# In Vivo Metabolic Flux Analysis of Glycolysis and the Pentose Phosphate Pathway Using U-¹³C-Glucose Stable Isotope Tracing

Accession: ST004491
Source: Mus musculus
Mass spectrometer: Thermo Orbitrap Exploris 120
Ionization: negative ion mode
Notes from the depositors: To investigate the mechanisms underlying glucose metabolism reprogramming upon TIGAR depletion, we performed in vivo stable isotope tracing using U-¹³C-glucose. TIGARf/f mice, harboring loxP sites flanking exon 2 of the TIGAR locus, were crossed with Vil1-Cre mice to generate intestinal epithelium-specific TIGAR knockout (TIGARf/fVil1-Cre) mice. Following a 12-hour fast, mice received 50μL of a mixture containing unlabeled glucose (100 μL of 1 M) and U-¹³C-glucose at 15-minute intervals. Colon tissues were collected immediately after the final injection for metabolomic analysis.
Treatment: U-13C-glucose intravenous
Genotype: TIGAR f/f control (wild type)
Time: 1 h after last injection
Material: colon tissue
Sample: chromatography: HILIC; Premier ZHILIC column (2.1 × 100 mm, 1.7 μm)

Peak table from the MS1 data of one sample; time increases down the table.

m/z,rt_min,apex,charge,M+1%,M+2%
85.0043,7.94,1.8e5,-,-,-
134.0472,7.95,1.9e5,-,-,-
112.0517,7.96,5.5e5,-,-,-
134.0472,7.97,2.1e5,-,-,-
89.0244,7.98,2.8e5,-,-,-
134.0472,7.98,2.0e5,-,-,-
179.0561,7.98,1.7e5,-,-,-
201.0255,7.99,1.2e6,-,-,-
133.0143,7.99,2.1e5,-,-,-
146.9660,7.99,3.0e5,-,-,-
166.9837,7.99,2.0e5,-,-,-
89.0244,8.01,2.4e5,-,-,-
178.9837,8.02,2.0e5,-,-,-
166.9837,8.02,2.0e5,-,-,-
112.0517,8.03,5.3e5,-,-,-
143.9915,8.04,1.7e5,-,-,-
166.9837,8.05,1.9e5,-,-,-
89.0244,8.06,2.5e5,-,-,-
203.0231,8.06,1.8e5,-,-,-
133.0143,8.06,1.9e5,-,-,-
117.9287,8.10,3.3e5,-,-,-
112.0517,8.11,5.3e5,-,-,-
196.9943,8.12,3.7e5,-,-,-
85.0043,8.12,1.9e5,-,-,-
134.0472,8.12,2.1e5,-,-,-
73.0295,8.12,1.7e5,-,-,-
168.9894,8.13,3.4e5,-,-,-
143.9915,8.13,2.0e5,-,-,-
134.8947,8.13,2.0e5,-,-,-
146.9660,8.15,3.3e5,-,-,-
89.0244,8.15,2.5e5,-,-,-
196.9943,8.15,3.7e5,-,-,-
168.9894,8.15,3.6e5,-,-,-
112.0517,8.16,5.2e5,-,-,-
166.9837,8.17,1.7e5,-,-,-
168.9894,8.17,3.5e5,-,-,-
112.0517,8.20,5.4e5,-,-,-
168.9894,8.21,3.6e5,-,-,-
112.0517,8.23,5.2e5,-,-,-
168.9894,8.23,3.8e5,-,-,-
73.0295,8.23,1.8e5,-,-,-
134.0472,8.24,1.9e5,-,-,-
172.9579,8.25,6.7e5,-,-,-
203.0230,8.25,1.7e5,-,-,-
112.0517,8.26,5.1e5,-,-,-
89.0244,8.27,2.2e5,-,-,-
85.0043,8.27,1.9e5,-,-,-
146.9660,8.27,3.6e5,-,-,-
112.0517,8.28,5.4e5,-,-,-
172.9579,8.29,6.6e5,-,-,-
134.0472,8.29,1.9e5,-,-,-
146.9660,8.30,3.5e5,-,-,-
141.0170,8.30,8.7e5,-,-,-
154.9474,8.31,9.2e5,-,-,-
168.9894,8.33,3.9e5,-,-,-
134.0472,8.34,2.0e5,-,-,-
166.9838,8.34,1.7e5,-,-,-
196.9943,8.34,3.8e5,-,-,-
168.9894,8.36,3.9e5,-,-,-
141.0170,8.36,8.2e5,-,-,-
201.0255,8.36,9.7e5,-,-,-
112.0517,8.36,5.4e5,-,-,-
85.0043,8.38,2.2e5,-,-,-
168.9894,8.39,3.8e5,-,-,-
154.9474,8.40,9.2e5,-,-,-
117.9287,8.40,3.0e5,-,-,-
134.0472,8.40,2.0e5,-,-,-
202.0788,8.41,1.8e5,-,-,-
146.9660,8.43,4.2e5,-,-,-
89.0244,8.44,2.1e5,-,-,-
154.9474,8.45,8.9e5,-,-,-
236.9923,8.46,2.7e5,-,-,-
172.9579,8.49,6.6e5,-,-,-
168.9894,8.49,4.1e5,-,-,-
143.9914,8.50,1.8e5,-,-,-
117.9287,8.51,2.9e5,-,-,-
134.0472,8.51,2.1e5,-,-,-
117.9287,8.54,2.9e5,-,-,-
168.9894,8.55,4.4e5,-,-,-
117.9287,8.55,2.9e5,-,-,-
172.9579,8.55,6.2e5,-,-,-
146.9660,8.57,4.7e5,-,-,-
143.9915,8.57,1.8e5,-,-,-
85.0043,8.58,1.8e5,-,-,-
154.9474,8.59,8.6e5,-,-,-
168.9894,8.60,4.7e5,-,-,-
134.8947,8.60,1.8e5,-,-,-
85.0043,8.60,1.8e5,-,-,-
172.9579,8.61,6.6e5,-,-,-
117.9287,8.62,2.8e5,-,-,-
134.0472,8.62,2.0e5,-,-,-
85.0043,8.62,1.7e5,-,-,-
168.9894,8.63,4.4e5,-,-,-
141.0170,8.64,6.5e5,-,-,-
116.9725,8.64,2.1e5,-,-,-
117.9287,8.65,2.8e5,-,-,-
89.0244,8.67,2.0e5,-,-,-
85.0043,8.67,1.7e5,-,-,-
154.9474,8.67,8.5e5,-,-,-
134.0472,8.69,2.0e5,-,-,-
146.9660,8.71,5.3e5,-,-,-
134.8947,8.71,1.8e5,-,-,-
168.9894,8.72,4.7e5,-,-,-
172.9579,8.72,6.0e5,-,-,-
134.0472,8.73,2.1e5,-,-,-
172.9579,8.73,6.4e5,-,-,-
146.9660,8.75,5.2e5,-,-,-
85.0043,8.75,3.0e5,-,-,-
168.9894,8.76,4.9e5,-,-,-
89.0244,8.78,1.8e5,-,-,-
168.9894,8.79,5.0e5,-,-,-
201.0255,8.80,4.9e5,-,-,-
134.0472,8.81,2.1e5,-,-,-
146.9660,8.82,5.3e5,-,-,-
172.9579,8.83,6.2e5,-,-,-
117.9288,8.83,2.6e5,-,-,-
168.9894,8.84,5.5e5,-,-,-
146.9660,8.85,5.3e5,-,-,-
117.9287,8.85,2.9e5,-,-,-
168.9894,8.87,5.1e5,-,-,-
134.0472,8.87,2.2e5,-,-,-
172.9579,8.87,6.1e5,-,-,-
119.9470,8.87,2.3e5,-,-,-
117.9287,8.89,3.1e5,-,-,-
172.9579,8.89,6.3e5,-,-,-
112.0517,8.91,5.8e5,-,-,-
117.9287,8.91,3.0e5,-,-,-
89.0244,8.92,1.7e5,-,-,-
85.0043,8.93,2.2e5,-,-,-
146.9660,8.94,5.8e5,-,-,-
168.9894,8.94,5.4e5,-,-,-
117.9287,8.94,3.0e5,-,-,-
168.9894,8.96,5.4e5,-,-,-
172.9579,8.97,6.3e5,-,-,-
117.9288,8.99,2.7e5,-,-,-
178.9837,8.99,1.7e5,-,-,-
85.0043,9.00,1.9e5,-,-,-
134.8947,9.01,2.0e5,-,-,-
168.9894,9.02,5.9e5,-,-,-
141.0170,9.02,4.4e5,-,-,-
172.9579,9.03,6.1e5,-,-,-
73.0295,9.04,2.1e5,-,-,-
85.0043,9.05,2.3e5,-,-,-
197.1547,9.06,1.7e5,-,-,-
172.9579,9.08,6.0e5,-,-,-
117.9287,9.09,2.7e5,-,-,-
172.9579,9.10,5.9e5,-,-,-
146.9660,9.11,5.9e5,-,-,-
172.9579,9.12,6.2e5,-,-,-
134.0472,9.12,2.2e5,-,-,-
117.9287,9.13,2.7e5,-,-,-
141.0170,9.14,4.5e5,-,-,-
117.9287,9.14,2.8e5,-,-,-
117.9286,9.15,2.3e5,-,-,-
85.0043,9.15,1.8e5,-,-,-
168.9894,9.16,5.8e5,-,-,-
146.9660,9.16,6.2e5,-,-,-
119.0170,9.16,1.6e5,-,-,-
85.0043,9.17,2.6e5,-,-,-
117.9287,9.17,2.6e5,-,-,-
172.9579,9.18,6.3e5,-,-,-
141.0169,9.18,4.6e5,-,-,-
94.9806,9.19,2.1e5,-,-,-
134.8947,9.20,2.1e5,-,-,-
168.9894,9.22,5.7e5,-,-,-
141.0170,9.23,4.4e5,-,-,-
134.0472,9.24,2.3e5,-,-,-
85.0043,9.24,2.9e5,-,-,-
168.9894,9.24,5.5e5,-,-,-
134.8947,9.24,2.2e5,-,-,-
178.9837,9.25,1.7e5,-,-,-
146.9660,9.26,6.1e5,-,-,-
101.0608,9.26,1.7e5,-,-,-
73.0295,9.27,2.4e5,-,-,-
168.9894,9.28,5.9e5,-,-,-
172.9579,9.29,6.1e5,-,-,-
85.0043,9.30,2.1e5,-,-,-
101.0608,9.30,1.6e5,-,-,-
119.9472,9.31,2.4e5,-,-,-
117.9287,9.32,2.8e5,-,-,-
202.0788,9.33,1.9e5,-,-,-
112.0517,9.33,5.4e5,-,-,-
85.0043,9.34,3.9e5,-,-,-
134.0472,9.34,2.2e5,-,-,-
168.9894,9.35,6.3e5,-,-,-
283.2643,9.35,5.4e5,-,-,-
256.2363,9.35,2.6e5,-,-,-
154.9474,9.36,8.5e5,-,-,-
172.9579,9.37,6.3e5,-,-,-
168.9894,9.37,6.2e5,-,-,-
146.9660,9.37,6.4e5,-,-,-
117.9287,9.37,2.6e5,-,-,-
73.0295,9.39,2.3e5,-,-,-
117.9287,9.40,2.7e5,-,-,-
134.0472,9.40,2.3e5,-,-,-
265.1479,9.40,3.0e5,-,-,-
119.9472,9.40,2.4e5,-,-,-
384.9715,9.41,4.6e5,-,-,-
168.9894,9.41,5.5e5,-,-,-
85.0043,9.43,3.8e5,-,-,-
270.1347,9.44,2.1e5,-,-,-
211.1340,9.44,1.7e5,-,-,-
117.9287,9.44,2.6e5,-,-,-
141.0169,9.45,4.4e5,-,-,-
223.0284,9.45,4.3e5,-,-,-
168.9894,9.45,6.1e5,-,-,-
253.2173,9.46,2.4e5,-,-,-
293.1753,9.47,2.6e5,-,-,-
134.8947,9.47,2.1e5,-,-,-
168.9894,9.48,5.8e5,-,-,-
117.9287,9.48,2.6e5,-,-,-
146.9660,9.49,6.9e5,-,-,-
209.1547,9.49,3.9e5,-,-,-
134.0473,9.49,2.2e5,-,-,-
253.1446,9.50,2.1e5,-,-,-
120.0316,9.51,1.8e5,-,-,-
120.0316,9.56,1.9e5,-,-,-
120.0316,9.67,1.8e5,-,-,-
120.0316,9.74,1.8e5,-,-,-
120.0316,9.88,1.8e5,-,-,-
